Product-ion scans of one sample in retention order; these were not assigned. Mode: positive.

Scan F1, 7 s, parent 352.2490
59.0624 (4), 74.0977 (100), 88.1127 (2), 128.9534 (3), 201.0478 (3), 279.0932 (10), 289.9134 (3), 290.9022 (2), 310.9045 (3), 317.1103 (2), 335.1804 (3), 335.2160 (4), 335.2873 (3), 352.2485 (71)

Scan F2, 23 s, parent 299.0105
135.0024 (100), 186.9985 (10), 197.1077 (10), 211.1227 (16), 212.1304 (15), 217.0033 (8), 217.0797 (13), 225.1015 (22), 239.1161 (18), 240.1236 (8), 257.1277 (8), 271.1438 (31), 284.1127 (8), 299.0093 (54)

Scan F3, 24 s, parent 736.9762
244.9542 (7), 268.9975 (14), 284.9699 (6), 294.8751 (6), 300.9465 (9), 408.9605 (6), 433.0035 (8), 490.9622 (15), 515.0048 (6), 556.8564 (9), 572.9626 (12), 597.0275 (6), 677.0372 (6), 736.9761 (100)

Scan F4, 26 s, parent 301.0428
120.9665 (3), 136.9397 (100), 180.9759 (1), 202.9682 (7), 212.0990 (1), 218.9434 (42), 227.1190 (1), 241.0125 (1), 255.1135 (4), 284.1118 (2)

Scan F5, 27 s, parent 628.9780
136.9393 (23), 202.9707 (24), 218.9436 (25), 268.9992 (13), 284.9724 (67), 300.9471 (80), 350.9975 (10), 366.9769 (17), 382.9509 (18), 448.9782 (48), 464.9544 (100), 465.0372 (6), 530.9835 (44), 546.9578 (62)

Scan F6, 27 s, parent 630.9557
218.9442 (21), 284.9762 (21), 300.9450 (36), 302.9487 (40), 308.9319 (35), 324.9087 (31), 384.9287 (20), 406.9188 (22), 425.1434 (22), 450.9626 (26), 466.9389 (56), 548.9348 (23), 570.8907 (24), 570.9194 (100)

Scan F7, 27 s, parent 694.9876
202.9697 (7), 268.9953 (14), 284.9711 (39), 366.9748 (13), 425.1398 (18), 433.0110 (7), 448.9839 (29), 530.9811 (50), 597.3062 (7), 613.0185 (5), 635.2941 (5), 645.8698 (9), 659.1716 (4), 694.9893 (100)

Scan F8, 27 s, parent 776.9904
284.9641 (37), 416.8783 (30), 425.1383 (48), 448.9775 (100), 515.0118 (36), 530.9799 (52), 569.0698 (65), 612.9922 (71), 687.1257 (33), 716.8901 (28), 716.9233 (45), 717.0073 (28), 717.0822 (61), 717.1088 (62)

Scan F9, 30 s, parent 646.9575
261.1098 (2), 409.1619 (100), 437.1882 (1), 646.9548 (20)

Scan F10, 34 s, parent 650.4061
119.0855 (5), 135.0786 (1), 203.1402 (1), 219.1737 (70), 281.1374 (1), 415.2112 (17), 432.2408 (1), 648.3331 (1), 650.4039 (100)

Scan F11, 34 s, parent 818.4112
105.0703 (1), 119.0856 (11), 135.0798 (3), 267.1215 (2), 281.1378 (7), 295.1169 (2), 387.1796 (32), 397.2015 (2), 404.2062 (19), 415.2107 (100), 432.2376 (57), 818.4107 (28)

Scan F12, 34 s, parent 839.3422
425.1362 (30), 453.1674 (100), 839.3398 (17)

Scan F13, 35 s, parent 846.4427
119.0854 (14), 135.0801 (6), 147.0647 (1), 281.1382 (13), 295.1176 (5), 397.2006 (5), 413.8931 (2), 415.2105 (100), 430.8657 (1), 432.2370 (63), 846.4407 (22)

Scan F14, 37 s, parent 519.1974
417.2152 (1), 437.1929 (100), 459.1728 (3), 519.1967 (19)

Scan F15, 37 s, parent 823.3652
409.1625 (23), 437.1938 (100), 823.3659 (34)

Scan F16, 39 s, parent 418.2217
119.0510 (1), 119.0855 (40), 120.0892 (38), 121.0925 (11), 122.0969 (2), 133.0652 (1), 135.0805 (3), 136.0840 (3), 137.0852 (2), 283.1454 (1), 383.2043 (1), 383.2283 (1), 401.2753 (1), 418.2175 (100)

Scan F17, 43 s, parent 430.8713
119.0839 (40), 133.0640 (100), 151.0716 (14), 177.1267 (26), 279.1208 (62), 297.1326 (53), 367.3026 (15), 377.2852 (31), 395.2955 (97), 413.1837 (15), 413.2970 (15), 413.3129 (35), 414.1972 (44), 415.2032 (29)

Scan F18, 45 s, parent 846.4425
119.0857 (10), 135.0804 (3), 281.1389 (9), 295.1178 (3), 397.2009 (3), 413.8912 (2), 415.2104 (100), 432.2374 (41), 846.4402 (17)

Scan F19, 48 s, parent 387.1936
83.0498 (3), 105.0706 (3), 175.0154 (35), 227.0485 (3), 231.0770 (5), 257.0581 (2), 258.0615 (2), 275.0678 (9), 313.1205 (7), 314.1228 (23), 331.1302 (95), 369.1823 (3), 370.1849 (40), 387.1935 (100)

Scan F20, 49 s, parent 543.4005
89.0612 (4), 129.1037 (17), 145.1270 (3), 159.1377 (3), 161.1135 (3), 393.2853 (4), 437.1920 (9), 483.1409 (3), 508.3890 (3), 526.1836 (5), 526.2530 (3), 534.8903 (14), 535.4003 (4), 543.3983 (100)

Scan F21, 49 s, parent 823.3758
409.1742 (21), 437.1940 (100), 438.2032 (1), 823.3802 (57)

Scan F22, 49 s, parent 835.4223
287.1494 (2), 419.1838 (2), 420.1878 (1), 420.2123 (2), 421.2189 (100), 437.1924 (22), 835.4230 (72)

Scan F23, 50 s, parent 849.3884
119.0857 (5), 281.1387 (3), 282.1386 (3), 415.2115 (22), 416.2135 (49), 417.2147 (54), 418.2191 (22), 432.2402 (5), 433.2394 (11), 434.2452 (13), 435.1745 (100), 435.2451 (11), 437.1929 (90), 453.1644 (3)

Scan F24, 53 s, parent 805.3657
391.1776 (13), 421.2197 (2), 437.1935 (100), 805.3712 (46)

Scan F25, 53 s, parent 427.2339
57.0738 (1), 59.0630 (21), 119.0836 (3), 178.1235 (1), 215.2040 (1), 230.2474 (1), 324.3268 (1), 363.3225 (1), 373.3077 (1), 383.1618 (2), 391.3317 (2), 409.3382 (3), 410.3294 (7), 427.2339 (100)

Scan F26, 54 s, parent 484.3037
59.0528 (2), 88.1136 (35), 159.1382 (3), 173.1563 (2), 291.2337 (2), 305.2471 (2), 389.3465 (3), 403.3573 (17), 413.3439 (14), 430.3329 (2), 431.3532 (20), 449.3621 (18), 467.3664 (36), 484.3057 (100)

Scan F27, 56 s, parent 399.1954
83.0483 (4), 119.0854 (19), 175.0138 (4), 227.0449 (6), 235.1463 (6), 256.9624 (4), 283.1020 (4), 287.0686 (19), 317.1108 (5), 338.9687 (8), 339.1134 (3), 343.1303 (100), 381.3119 (3), 399.1961 (87)

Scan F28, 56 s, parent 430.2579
88.1132 (26), 115.0748 (3), 119.0843 (4), 129.0539 (2), 133.0650 (62), 133.0989 (3), 251.1273 (54), 263.1262 (8), 279.1233 (15), 385.2004 (18), 395.3076 (3), 413.2007 (24), 413.3297 (3), 430.2567 (100)

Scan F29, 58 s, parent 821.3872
159.1377 (2), 203.1641 (1), 407.1827 (100), 437.1932 (95), 453.1664 (3), 479.2386 (6), 804.5794 (3), 818.9896 (2), 821.3854 (61)

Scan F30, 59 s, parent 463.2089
59.0636 (14), 342.0169 (1), 380.9337 (1), 403.1396 (3), 405.1649 (2), 409.3073 (1), 418.2313 (1), 422.1776 (4), 422.2008 (2), 427.3015 (1), 445.3255 (3), 446.3245 (2), 454.8194 (1), 463.2108 (100)

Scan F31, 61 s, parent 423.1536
85.0368 (1), 135.1179 (1), 214.9957 (1), 219.1808 (1), 293.0292 (1), 350.0966 (7), 363.2709 (1), 377.3488 (1), 405.1758 (3), 405.3264 (3), 405.3424 (2), 406.1512 (3), 406.1741 (5), 423.1570 (100)

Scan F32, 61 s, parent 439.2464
111.0434 (5), 119.0858 (100), 133.0629 (14), 161.1154 (4), 261.1154 (47), 263.1256 (5), 305.1143 (4), 305.1725 (8), 319.1449 (11), 375.3183 (6), 386.3171 (8), 403.3169 (9), 403.3353 (4), 421.3331 (12)

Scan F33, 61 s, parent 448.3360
59.0646 (4), 87.0821 (3), 133.0889 (3), 159.1376 (10), 161.1204 (4), 203.1582 (4), 270.7147 (3), 321.2477 (3), 366.1367 (4), 431.2757 (5), 431.3226 (4), 439.8203 (25), 439.8453 (3), 448.3364 (100)

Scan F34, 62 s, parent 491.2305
59.0623 (14), 119.0827 (2), 239.1796 (2), 265.2055 (2), 286.2513 (2), 403.3555 (4), 427.3731 (2), 431.0632 (2), 431.2378 (4), 432.2199 (14), 437.3495 (4), 455.3480 (7), 473.3740 (9), 491.2293 (100)

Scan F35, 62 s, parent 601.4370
145.1239 (3), 184.0715 (2), 205.1415 (2), 302.1441 (3), 321.2211 (2), 323.2163 (2), 335.1274 (3), 437.1841 (3), 543.3148 (6), 543.3463 (4), 563.3553 (3), 592.9180 (10), 593.4304 (3), 601.4351 (100)

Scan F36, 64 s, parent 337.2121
59.0626 (93), 105.0703 (1), 119.0831 (2), 133.0636 (13), 145.1012 (2), 159.1195 (5), 187.1103 (7), 187.1202 (2), 216.9485 (4), 277.0938 (2), 279.0985 (4), 305.2091 (2), 319.1866 (1), 337.2125 (100)

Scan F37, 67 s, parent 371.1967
59.0627 (91), 119.0843 (3), 133.0666 (2), 145.0954 (3), 157.0988 (3), 166.9464 (2), 185.1313 (8), 203.1391 (3), 221.1472 (5), 268.2628 (7), 275.2787 (3), 353.2233 (5), 354.1776 (3), 371.1969 (100)

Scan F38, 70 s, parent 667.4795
59.0530 (1), 133.0845 (2), 203.1643 (1), 217.1839 (1), 271.1118 (1), 274.2732 (1), 292.7263 (1), 319.2445 (1), 547.2607 (1), 551.2664 (1), 607.2990 (2), 658.9441 (2), 658.9780 (3), 667.4788 (100)

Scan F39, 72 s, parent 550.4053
119.0845 (19), 159.1369 (5), 173.1594 (3), 189.1469 (3), 265.1060 (8), 272.2567 (5), 399.1791 (12), 477.2211 (4), 515.3666 (3), 533.2531 (65), 533.3770 (3), 541.8915 (21), 542.3865 (4), 550.4026 (100)

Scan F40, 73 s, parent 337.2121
59.0623 (100), 133.0643 (6), 159.1167 (3), 163.0710 (2), 187.1074 (4), 201.0472 (3), 203.1850 (1), 216.9441 (3), 216.9510 (2), 279.0875 (7), 302.1670 (2), 319.2117 (1), 319.2748 (1), 337.2114 (77)

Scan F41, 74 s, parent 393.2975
149.0209 (10), 201.1611 (5), 231.2084 (8), 277.2111 (4), 329.2879 (8), 333.2728 (7), 333.2868 (6), 347.2995 (5), 347.3239 (5), 357.2800 (24), 357.3098 (4), 358.3118 (8), 375.2920 (29), 393.3033 (100)

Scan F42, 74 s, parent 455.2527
59.0626 (38), 119.0855 (5), 251.2100 (2), 335.1427 (2), 391.3608 (3), 395.3590 (2), 397.2090 (2), 401.3429 (6), 419.3534 (4), 437.3214 (2), 438.3261 (2), 438.3453 (2), 446.8340 (6), 455.2517 (100)

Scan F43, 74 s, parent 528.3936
251.1992 (6), 317.2558 (6), 349.3174 (6), 351.2514 (6), 387.2797 (18), 429.3709 (8), 439.3557 (5), 457.3693 (8), 475.3881 (30), 493.3888 (48), 510.2905 (10), 511.3976 (54), 519.8775 (21), 528.3948 (100)

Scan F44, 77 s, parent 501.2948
59.0626 (17), 119.0811 (1), 405.3104 (1), 419.2046 (1), 483.3726 (1), 483.3943 (1), 484.3806 (1), 499.6959 (1), 501.2966 (100)

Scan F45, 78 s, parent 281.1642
81.0710 (2), 121.0287 (4), 122.0317 (4), 123.0326 (4), 149.0229 (49), 150.0267 (87), 151.0282 (100), 163.1544 (2), 205.0889 (3), 206.0894 (6), 207.0914 (17), 207.1128 (3), 263.2303 (3), 281.1642 (27)

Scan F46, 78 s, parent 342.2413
135.1147 (2), 152.0631 (2), 240.9897 (2), 289.1769 (1), 289.2500 (1), 293.2087 (1), 301.1401 (100), 307.2307 (2), 307.2646 (12), 325.2316 (2), 325.2769 (5)

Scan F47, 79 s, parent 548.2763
164.0105 (1), 184.0719 (10), 270.2077 (2), 385.2701 (3), 407.2627 (2), 425.2628 (2), 475.1256 (2), 487.2227 (10), 505.2328 (47), 530.3382 (1), 531.1908 (3), 531.3840 (1), 531.4263 (1), 548.2688 (100)

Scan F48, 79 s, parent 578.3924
104.1058 (2), 184.0732 (11), 451.1641 (1), 502.3278 (6), 520.3391 (100), 561.2705 (1), 578.3937 (17)

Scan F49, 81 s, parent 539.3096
104.1060 (5), 319.1884 (6), 391.3559 (4), 407.3138 (8), 455.1792 (4), 467.3990 (4), 468.3752 (3), 502.3234 (7), 502.3420 (4), 503.4109 (16), 504.4113 (14), 521.4182 (47), 522.4251 (6), 539.3109 (100)

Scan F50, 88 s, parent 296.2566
121.0293 (3), 149.0235 (100), 205.0864 (17), 279.1596 (17), 296.2575 (3)

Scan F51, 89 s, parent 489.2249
59.0628 (19), 105.0708 (7), 119.0822 (2), 209.1144 (2), 239.1601 (2), 273.1901 (2), 416.2240 (3), 418.3719 (4), 431.1923 (2), 471.3442 (5), 472.2746 (6), 472.3470 (3), 472.3914 (2), 489.2283 (100)

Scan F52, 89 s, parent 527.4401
59.0630 (21), 104.1063 (1), 219.1722 (1), 386.2813 (3), 455.1855 (1), 468.2728 (1), 468.2972 (1), 469.1472 (1), 491.2991 (1), 492.4035 (1), 509.3030 (2), 509.4344 (1), 525.7641 (1), 527.4399 (100)

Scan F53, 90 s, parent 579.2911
184.0727 (3), 301.0764 (1), 301.1415 (100), 460.2592 (1), 503.3397 (2), 519.3328 (4), 520.3404 (5), 521.3444 (34), 562.2764 (1), 579.2930 (23)

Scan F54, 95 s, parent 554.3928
104.1071 (2), 184.0727 (14), 478.3292 (7), 496.3389 (100), 554.3932 (16)

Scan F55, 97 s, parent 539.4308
307.2569 (3), 343.2628 (6), 375.3641 (3), 391.3537 (10), 393.3629 (3), 405.3866 (3), 467.3747 (4), 467.4025 (3), 485.3898 (4), 503.4056 (35), 504.4106 (10), 521.4173 (100), 522.4236 (12), 539.4290 (50)

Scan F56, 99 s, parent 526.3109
104.1076 (31), 184.0715 (33), 186.0752 (14), 385.2744 (20), 459.2399 (15), 459.2732 (15), 465.2254 (11), 478.2757 (15), 483.2483 (100), 491.3725 (27), 509.3801 (27), 509.4060 (19), 518.3062 (35), 518.3291 (15)

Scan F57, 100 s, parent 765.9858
104.1071 (2), 459.2483 (20), 518.3221 (100), 519.3284 (4), 765.9883 (31)

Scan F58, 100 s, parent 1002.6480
459.2604 (1), 496.3415 (10), 497.3434 (1), 498.3282 (1), 510.3680 (1), 518.3190 (11), 534.2928 (2), 599.4351 (1), 754.9902 (1), 991.6677 (43), 992.6688 (3), 999.4277 (1), 999.4622 (1), 1002.6558 (100)

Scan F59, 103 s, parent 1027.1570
104.1067 (1), 459.2482 (5), 460.2513 (1), 496.3406 (3), 497.3478 (1), 518.3204 (41), 519.3254 (13), 544.3375 (12), 545.3370 (4), 1013.6533 (45), 1014.6528 (38), 1015.6577 (1), 1015.6899 (1), 1027.1637 (100)

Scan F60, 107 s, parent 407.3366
89.0614 (16), 129.0503 (12), 129.1037 (22), 133.0840 (27), 149.0242 (72), 167.0354 (18), 239.1480 (100), 261.1557 (12), 301.1397 (23), 347.2002 (29), 371.2982 (21), 389.3038 (18), 389.3369 (11), 390.3171 (11)

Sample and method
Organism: Homo sapiens
Study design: Serum from people with fatty liver disease (NAFLD/NASH) was collected at baseline and after 1 and 12 months of subcutaneous leptin treatment. The study asks how the serum metabolome changes during leptin administration.
Method: positive mode QTOF
Treatment: subcutaneous leptin
Clinical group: fatty liver disease (NAFLD)
Time: 1 month
Material: serum
Project: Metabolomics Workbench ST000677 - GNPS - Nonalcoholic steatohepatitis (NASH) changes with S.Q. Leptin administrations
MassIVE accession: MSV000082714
